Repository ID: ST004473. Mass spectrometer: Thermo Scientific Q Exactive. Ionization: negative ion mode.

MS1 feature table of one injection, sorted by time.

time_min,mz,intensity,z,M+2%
7.15,224.068,3.6e4,-,-
7.15,248.035,2.3e4,-,-
7.15,118.952,2.1e4,-,-
7.15,84.020,1.9e4,-,-
7.15,93.046,1.7e4,-,-
7.15,180.078,1.7e4,-,-
7.15,132.057,1.4e4,-,-
7.15,140.047,1.0e4,-,-
7.18,197.049,1.6e4,-,-
7.18,265.904,1.5e4,-,-
7.18,328.901,1.2e4,-,-
7.20,156.965,3.2e4,-,-
7.20,220.919,1.2e4,-,-
7.20,241.181,1.2e4,-,-
7.20,224.934,1.2e4,-,-
7.22,98.967,2.4e4,-,-
7.22,171.020,2.2e4,-,-
7.22,248.895,1.7e4,-,-
7.22,111.031,1.4e4,-,-
7.22,225.062,1.1e4,-,-
7.22,158.962,1.1e4,-,-
7.22,104.035,1.1e4,-,-
7.22,138.056,1.0e4,-,-
7.25,118.970,3.4e4,-,-
7.25,315.254,1.4e4,-,-
7.25,200.023,9.8e3,-,-
7.27,164.072,1.4e4,-,-
7.27,153.031,1.3e4,-,-
7.30,122.025,3.7e4,-,-
7.30,262.930,2.1e4,-,-
7.30,157.976,1.6e4,-,-
7.32,222.937,3.4e4,-,-
7.37,197.155,1.4e4,-,-
7.37,102.028,1.1e4,-,-
7.37,229.145,9.8e3,-,-
7.37,213.113,9.2e3,-,-
7.40,195.139,1.2e4,-,-
7.40,416.023,1.2e4,-,-
7.40,258.987,8.5e3,-,-
7.42,89.051,3.4e4,-,-
